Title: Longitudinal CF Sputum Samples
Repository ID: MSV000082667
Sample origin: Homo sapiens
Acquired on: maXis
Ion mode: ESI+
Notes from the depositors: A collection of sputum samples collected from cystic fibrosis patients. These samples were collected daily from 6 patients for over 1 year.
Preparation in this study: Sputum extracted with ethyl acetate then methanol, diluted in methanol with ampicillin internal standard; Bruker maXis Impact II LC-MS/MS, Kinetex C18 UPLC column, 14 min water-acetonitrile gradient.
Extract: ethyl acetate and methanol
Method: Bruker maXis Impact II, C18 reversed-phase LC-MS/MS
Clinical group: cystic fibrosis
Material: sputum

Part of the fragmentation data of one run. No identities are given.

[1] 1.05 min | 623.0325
strong (>30%): 477.9919 540.0107 623.0316
medium (5-30%): 287.9509 333.9526 351.9630 393.9735 413.9817 415.9791 476.0038 558.0117

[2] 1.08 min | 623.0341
strong (>30%): 477.9945 540.0073 558.0226 623.0312
medium (5-30%): 331.9604 413.9742 415.9854 455.9852 475.9989

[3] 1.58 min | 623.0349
strong (>30%): 393.9736 475.9935 540.0074 623.0364
medium (5-30%): 289.9476 413.9767 415.9736 455.9937 541.0153 558.0209

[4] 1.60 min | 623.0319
strong (>30%): 393.9755 455.9823 475.9962 540.0117 558.0245 623.0323
medium (5-30%): 351.9624 413.9738

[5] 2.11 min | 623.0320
strong (>30%): 540.0064 623.0306
medium (5-30%): 393.9738 455.9943 475.9988 477.9906 558.0135

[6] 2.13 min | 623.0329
strong (>30%): 477.9855 540.0074 558.0220 623.0416
medium (5-30%): 331.9521 352.9489 455.9890 475.9827

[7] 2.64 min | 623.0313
strong (>30%): 349.9677 455.9919 476.0044 477.9950 540.0040 558.0226 623.0334

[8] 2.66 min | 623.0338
strong (>30%): 475.9961 477.9846 540.0088 558.0150 623.0320
medium (5-30%): 393.9707 413.9739

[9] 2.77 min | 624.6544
strong (>30%): 622.0309
medium (5-30%): 129.1010 157.0973 477.9973 540.0104 558.0169 623.0302
weak (<5%): 415.9691

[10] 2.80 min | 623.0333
strong (>30%): 127.0883 477.9921 540.0134
medium (5-30%): 157.0942 475.9975

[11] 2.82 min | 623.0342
strong (>30%): 415.9702 540.0086 558.0087 623.0338
medium (5-30%): 331.9610 353.9575 455.9939 476.0001 477.9914

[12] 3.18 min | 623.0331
strong (>30%): 477.9953 540.0079 558.0147 623.0357
medium (5-30%): 456.0002

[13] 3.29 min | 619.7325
strong (>30%): 70.0594 101.0670 393.9769 455.9828 475.9882 477.9908 491.2303 540.0058
medium (5-30%): 157.0981

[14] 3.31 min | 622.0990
strong (>30%): 70.0597 84.0425 157.0942 185.0909 226.1189 393.9708 540.0093 558.0201
medium (5-30%): 198.1262 290.9337 333.9292 478.0108

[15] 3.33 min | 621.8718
strong (>30%): 70.0595 226.1177 415.9734 540.0048
medium (5-30%): 101.0652 115.0809 380.1961 397.1791 413.9788 455.9859 475.9902 477.9871 558.0161

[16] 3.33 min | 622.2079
strong (>30%): 70.0601 477.9941 540.0027
medium (5-30%): 115.0832 127.0837 311.9474 380.1517 393.9752 449.2158 558.0142

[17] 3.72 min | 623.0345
strong (>30%): 540.0063 558.0181 623.0386
medium (5-30%): 331.9512 377.2160 475.9984 477.9872

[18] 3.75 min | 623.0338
strong (>30%): 477.9926 540.0056 558.0308 623.0361
medium (5-30%): 415.9756

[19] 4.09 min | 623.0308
strong (>30%): 540.0101 558.0177 623.0317
medium (5-30%): 455.9945 475.9929 477.9845 541.0143

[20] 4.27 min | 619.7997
strong (>30%): 274.9290 477.9936 540.0082

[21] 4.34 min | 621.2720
strong (>30%): 413.9720 540.0030 558.0228
medium (5-30%): 136.0728 415.9698 455.9836 475.9924 477.9934

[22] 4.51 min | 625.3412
strong (>30%): 622.0314
medium (5-30%): 120.0775 123.0365 338.1990 475.9901 477.9871 540.0036 558.0122 623.0350

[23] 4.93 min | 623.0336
strong (>30%): 331.9580 540.0070 558.0193 623.0309
medium (5-30%): 269.1028 455.9879

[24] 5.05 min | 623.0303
strong (>30%): 321.1737 323.1489 333.1709 393.9738 413.9755 415.9763 540.0040 558.0121 623.0312

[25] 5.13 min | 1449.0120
strong (>30%): 729.3951 730.3930
medium (5-30%): 341.1849 438.2350 517.2744 535.2884 536.2933 557.3151 614.3375 615.3236 632.3380 633.3528 731.4045 732.3693 876.4568
weak (<5%): 167.1180 264.1709 420.2213 439.2427 472.2214 503.3042 877.4623

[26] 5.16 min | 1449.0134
strong (>30%): 729.3923 730.3962
medium (5-30%): 438.2351 472.2192 535.2896 536.2902 614.3309 615.3369 632.3383 633.3420 731.4086 876.4642 877.4685
weak (<5%): 116.0691 264.1685 341.1868 420.2268 439.2430 517.2817 732.3839 1144.6163 1226.6306

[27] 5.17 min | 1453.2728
strong (>30%): 729.3928 730.3981
medium (5-30%): 341.1874 420.2260 438.2335 439.2432 535.2904 536.2929 614.3362 615.3286 632.3398 633.3470 731.3974 876.4622
weak (<5%): 472.2031 877.4627

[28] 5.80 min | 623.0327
strong (>30%): 123.0392 181.0835 307.1577 333.9589 351.9520 413.9746 415.9828 477.9959 540.0022 558.0115 623.0279

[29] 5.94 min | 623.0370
strong (>30%): 476.0054 477.9925 540.0042 558.0228 623.0289
medium (5-30%): 123.0356 193.0884 209.0801 301.1029 379.1725 413.9751 455.9940

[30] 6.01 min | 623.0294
strong (>30%): 475.9949 478.0028 540.0110 623.0284
medium (5-30%): 455.9900 558.0048

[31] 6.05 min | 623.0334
strong (>30%): 123.0385 123.0738 295.1549 393.9735 475.9996 540.0046 541.0150 558.0225 623.0341
medium (5-30%): 165.0848 193.0806 209.0754 297.1592 413.9796 455.9965

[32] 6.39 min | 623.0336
strong (>30%): 540.0117 623.0384
medium (5-30%): 123.0376 393.9723 409.2240 415.9699 475.9915 477.9804 541.0189

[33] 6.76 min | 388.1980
strong (>30%): 175.0134 275.0688 331.1303
medium (5-30%): 176.0171 193.0252 227.0497 231.0809 332.1336
weak (<5%): 123.0403

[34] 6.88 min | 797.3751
strong (>30%): 437.1949
medium (5-30%): 255.1276 385.1842 438.1990 439.1960
weak (<5%): 123.0392 125.0180 195.1000 381.1903 387.2054

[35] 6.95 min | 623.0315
strong (>30%): 265.1085 437.1910 455.9909 477.9864 540.0076 558.0157 623.0325
medium (5-30%): 121.0561 181.0894 323.1469

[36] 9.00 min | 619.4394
strong (>30%): 619.4400
medium (5-30%): 123.0375 540.0046
weak (<5%): 137.0560 181.0814 309.1351 323.1451 345.1560 351.1729 375.2820 478.0024 557.9991

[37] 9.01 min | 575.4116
strong (>30%): 575.4142
medium (5-30%): 123.0387 267.1190
weak (<5%): 97.0583 195.1029 197.0830 265.1290 271.1179 277.1502 277.1756 305.1353 363.2905 381.1610

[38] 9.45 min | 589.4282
strong (>30%): 589.4301
medium (5-30%): 123.0385 137.0574 181.0848 195.1000 197.0760 209.0762 223.0925 237.1075 283.1496 329.1578 342.1858

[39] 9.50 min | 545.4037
strong (>30%): 545.4023
medium (5-30%): 123.0351 163.0732 197.0798 209.0765 265.1417 267.1177

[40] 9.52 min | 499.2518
strong (>30%): 121.0591 123.0387 123.0756 133.0824 137.0522 139.0736 179.0671 181.0807 209.0740 237.1084 251.1213 353.1672

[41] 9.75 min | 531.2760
strong (>30%): 119.0823
medium (5-30%): 107.0829 113.0534 120.0881 123.0409 129.0499 133.0640 135.0766 137.0533 137.0951 137.1303 179.0682 181.0847 183.0655 209.0761 255.1320 263.1277 293.1389 529.3949
weak (<5%): 193.0837 473.3603

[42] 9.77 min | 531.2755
strong (>30%): 119.0823
medium (5-30%): 120.0868 123.0384 123.0771 133.0618 135.0783 193.0847 263.1265 529.3861
weak (<5%): 83.0440 107.0807 129.0507 137.1297 139.0353 221.1118 235.1293 251.1239 255.1409 277.0933 283.1471

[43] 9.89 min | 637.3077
strong (>30%): 337.0257 393.0883 525.1793 581.2451 582.2484
medium (5-30%): 147.1147 239.0477 394.0902 469.1180 526.1859 583.2551 637.3048
weak (<5%): 91.0490 123.0366 237.1072 260.9941 295.1097 309.1339 338.0280 339.0288 369.1821 395.0919

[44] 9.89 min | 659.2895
strong (>30%): 659.2903
weak (<5%): 121.0971 165.0529 181.0820 193.0804 197.0762 209.0699 221.1154 223.0934 295.1559 311.1492 341.1619 583.2591

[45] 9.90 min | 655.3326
strong (>30%): 581.2435 637.3083
medium (5-30%): 123.0392 181.0800 251.1236 337.0240 393.0911 469.1244 525.1783 526.1872 582.2449 583.2494 638.3097
weak (<5%): 137.0565 139.0718 197.0804 221.1113 267.1174 295.1159 353.1579 365.1612 394.0899

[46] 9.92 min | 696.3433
strong (>30%): 581.2441 659.2889
medium (5-30%): 337.0234 393.0880 525.1813 526.1849 582.2476 637.3040 638.3091 660.2910
weak (<5%): 123.0396 147.1127 193.0790 194.0876 235.1214 237.1079 239.0860 295.1114 351.1711 383.1688 385.1526 583.2496

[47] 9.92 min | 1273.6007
strong (>30%): 637.3058
medium (5-30%): 581.2455 582.2429 638.3130
weak (<5%): 253.1226 639.3075

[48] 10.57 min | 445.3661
strong (>30%): 445.3662
medium (5-30%): 97.0577 121.0590 123.0377 183.0628 443.3452
weak (<5%): 109.0978 111.0796 123.0777 179.1024 181.0936 197.0739 255.1203

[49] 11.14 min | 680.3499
strong (>30%): 643.2941
medium (5-30%): 223.0518 271.2068 279.1154 335.1786 453.1252 509.1867 510.1906 565.2509 621.3110 644.2977
weak (<5%): 123.0370 215.1433 241.0641 243.1747 280.1193 297.1276 397.0610 454.1284 566.2566 622.3176 645.3009

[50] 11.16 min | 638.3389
strong (>30%): 223.0511 279.1168 453.1229 509.1855
medium (5-30%): 123.0388 181.0804 195.1005 197.0803 215.1423 241.0647 271.2077 280.1172 323.1519 325.1642 335.1769 336.1811 510.1913 511.1917 565.2516 566.2542 621.3068 622.3032

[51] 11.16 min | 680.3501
strong (>30%): 643.2928
medium (5-30%): 123.0393 137.0551 209.0748 223.0505 237.1125 271.2056 279.1153 335.1767 381.1616 453.1226 509.1869 510.1932 565.2477 644.3005
weak (<5%): 193.0825 215.1420 251.1179 309.1265 323.1515 566.2459 621.3060

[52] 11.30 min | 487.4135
strong (>30%): 487.4122
medium (5-30%): 123.0394 181.0793 485.3957
weak (<5%): 97.0601 99.0427 137.0558 164.0810 177.0896 179.0610 183.0610 209.0787 221.1110 253.1388 255.1191 267.1227

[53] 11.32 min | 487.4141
strong (>30%): 487.4145
medium (5-30%): 109.0971 123.0355 181.0820 193.0838 197.0786 485.4045
weak (<5%): 137.0934 163.0749 183.0612 209.0767 221.1133 223.0924 297.1349

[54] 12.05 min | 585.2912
strong (>30%): 123.0386 137.0560 139.0363 165.0494 179.0680 181.0822 195.1002 197.0763 207.0990 209.0767 211.0966 221.1131 223.0922 237.1127 267.1201 279.1209 295.1589 325.1636 329.1570
medium (5-30%): 121.0618 183.0612 339.1414

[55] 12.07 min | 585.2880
strong (>30%): 123.0392 137.0559 179.0679 181.0830 209.0738 223.0952 253.1011 267.1185 279.1208 295.1537 313.1622 325.1681 329.1560
medium (5-30%): 165.0515 183.0581 193.0826 221.1125 235.1302 251.0949 279.1593 324.1485 327.1420

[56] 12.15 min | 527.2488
strong (>30%): 121.0594 123.0391 137.0538 181.0813 193.0816 195.0977 209.0742 223.0949
medium (5-30%): 165.0487 179.0666 179.1052 237.1132 251.0865 255.1203 267.1218 279.1543 283.1170 293.1382 295.1528 325.1675 337.1676 525.2977

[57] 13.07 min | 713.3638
strong (>30%): 123.0384 181.0814 193.0826 209.0783 255.1209
medium (5-30%): 121.0602 137.0552 179.0662 183.0617 195.0978 197.0779 211.0937 221.1141 223.0932 235.1301 237.1096 251.1248 253.1058 267.1196 295.1517 313.1631 329.1596

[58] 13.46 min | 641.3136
strong (>30%): 123.0385 137.0552 181.0821 197.0772 209.0775 255.1216
medium (5-30%): 121.0601 138.0612 183.0614 193.0826 195.0983 211.0937 223.0939 237.1111 251.1267 267.1209 279.1208 295.1519 313.1599 323.1477 325.1638 329.1577

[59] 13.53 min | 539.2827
strong (>30%): 282.2813
medium (5-30%): 121.0591 123.0374 137.0561 179.0668 181.0838 195.0988 197.0774 209.0778 221.1140 223.0949 237.1080 251.1247 267.1238 279.1195 281.2969 283.2825 291.1567 293.1349 295.1530 299.3063 309.1684

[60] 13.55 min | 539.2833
strong (>30%): 282.2800
medium (5-30%): 123.0385 137.0540 181.0837 193.0815 221.1123 237.1078 281.2963 283.2834 295.1559 299.3073 307.1529
weak (<5%): 209.0804 223.0941 239.1261 251.1264 263.1218 293.1374 300.3065 311.1540 537.2689 539.2777

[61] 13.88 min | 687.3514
strong (>30%): 123.0390 685.4361
medium (5-30%): 137.0545 163.0695 181.0820 183.0614 195.1013 209.0770 223.0963 237.1093 251.1217 253.1063 255.1207 267.1242 325.1708 329.1559 349.1975 369.1865 381.1966 385.1875 683.5977 685.6006

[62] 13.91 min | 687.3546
strong (>30%): 123.0386 329.1572 685.4349
medium (5-30%): 121.0563 125.0177 137.0561 175.0298 181.0801 183.0650 193.0845 195.0967 197.0732 209.0735 239.0910 251.1222 253.1064 255.1241 265.1346 267.1294 325.1610 341.1553 685.5767
